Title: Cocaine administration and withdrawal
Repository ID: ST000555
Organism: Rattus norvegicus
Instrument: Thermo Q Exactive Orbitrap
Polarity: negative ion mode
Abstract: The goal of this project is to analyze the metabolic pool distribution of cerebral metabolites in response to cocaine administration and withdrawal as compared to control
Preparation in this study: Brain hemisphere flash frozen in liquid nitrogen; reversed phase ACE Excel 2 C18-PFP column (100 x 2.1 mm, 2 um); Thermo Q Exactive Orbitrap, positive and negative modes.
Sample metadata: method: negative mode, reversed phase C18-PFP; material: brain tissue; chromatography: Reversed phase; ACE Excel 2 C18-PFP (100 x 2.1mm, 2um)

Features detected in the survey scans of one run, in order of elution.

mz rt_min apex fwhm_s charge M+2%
644.6 2.16 2.0e4 5 - -
854.2 2.16 1.5e4 3 - -
335.2 2.16 1.3e4 2 - -
719.9 2.16 1.3e4 3 - -
856.4 2.16 1.3e4 3 1 -
316.2 2.16 1.2e4 3 - -
438.2 2.16 1.2e4 2 - -
330.2 2.16 1.2e4 1 - -
314.2 2.16 1.1e4 2 - -
621.3 2.16 9.2e3 2 - -
593.3 2.16 9.2e3 2 - -
254.1 2.16 8.7e3 2 - -
303.5 2.16 8.6e3 2 - -
670.1 2.16 8.3e3 3 - -
645.9 2.16 8.1e3 4 - -
953.8 2.16 7.3e3 2 - -
455.2 2.16 7.0e3 5 - -
886.2 2.16 6.9e3 4 - -
559.2 2.16 6.7e3 3 - -
231.2 2.16 6.3e3 2 - -
978.4 2.16 6.3e3 2 - -
891.3 2.16 6.2e3 3 - -
432.0 2.16 6.1e3 2 - -
277.2 2.16 6.0e3 2 - -
619.2 2.16 5.9e3 6 - -
495.2 2.16 5.8e3 2 - -
549.2 2.16 3.2e4 2 1 -
844.2 2.16 1.8e4 2 1 -
705.9 2.16 1.8e4 3 1 -
640.4 2.16 1.7e4 2 - -
849.1 2.16 1.4e4 3 1 -
864.3 2.16 1.3e4 3 - -
654.3 2.16 8.6e3 3 - -
848.1 2.16 7.7e3 3 - -
696.2 2.16 7.5e3 4 1 -
897.1 2.16 6.9e3 7 - -
151.1 2.16 6.4e3 4 - -
785.8 2.16 6.4e3 4 - -
287.2 2.16 6.3e3 4 - -
450.2 2.16 6.0e3 3 - -
386.3 2.16 5.8e3 3 - -
340.1 2.17 2.7e4 2 1 -
827.6 2.17 2.0e4 2 1 13
611.1 2.17 1.7e4 3 1 -
610.3 2.17 1.6e4 2 - -
371.2 2.17 1.3e4 2 - -
856.0 2.17 1.2e4 3 - -
384.0 2.17 1.2e4 2 - -
866.5 2.17 1.1e4 3 - -
656.2 2.17 7.7e3 3 1 -
374.1 2.17 7.7e3 2 - -
485.1 2.17 7.0e3 2 - -
551.2 2.17 3.0e4 2 1 24
178.1 2.17 2.9e4 2 1 -
301.0 2.17 2.3e4 2 - -
562.2 2.17 2.1e4 4 - -
349.2 2.17 1.4e4 3 - -
346.3 2.17 9.8e3 2 - -
583.0 2.17 9.6e3 3 - -
769.5 2.17 9.6e3 2 1 -
192.2 2.17 8.6e3 4 - -
336.1 2.17 8.5e3 2 - -
673.2 2.17 8.5e3 2 - -
481.2 2.17 8.2e3 2 1 -
676.2 2.17 8.1e3 3 - -
974.7 2.17 7.8e3 3 1 -
116.1 2.17 7.5e3 2 - -
689.3 2.17 7.2e3 3 - -
674.3 2.17 7.0e3 2 - -
388.2 2.17 6.5e3 5 - -
376.2 2.17 6.4e3 3 - -
383.3 2.17 6.3e3 4 - -
788.3 2.17 6.2e3 3 1 -
830.2 2.17 6.0e3 4 - -
693.1 2.17 6.0e3 4 1 -
350.2 2.18 3.6e4 2 1 -
724.1 2.18 2.3e4 2 1 -
505.1 2.18 2.1e4 2 1 -
445.2 2.18 2.1e4 2 1 -
631.1 2.18 1.3e4 3 - -
324.3 2.18 1.3e4 2 - -
860.3 2.18 1.3e4 4 1 -
883.9 2.18 1.2e4 3 1 -
223.1 2.18 1.2e4 2 - -
582.0 2.18 1.0e4 2 - -
339.3 2.18 1.0e4 4 - -
302.2 2.18 9.8e3 2 - -
866.2 2.18 9.4e3 4 - -
444.3 2.18 9.4e3 2 - -
655.2 2.18 9.3e3 4 - -
729.2 2.18 8.4e3 6 - -
895.1 2.18 8.0e3 3 - -
651.3 2.18 7.8e3 4 1 -
162.0 2.18 7.2e3 3 - -
281.2 2.18 6.9e3 6 - -
653.2 2.18 6.8e3 2 - -
760.1 2.18 6.6e3 1 - -
951.1 2.18 6.5e3 1 - -
959.0 2.18 6.2e3 2 - -
787.2 2.18 6.0e3 3 - -
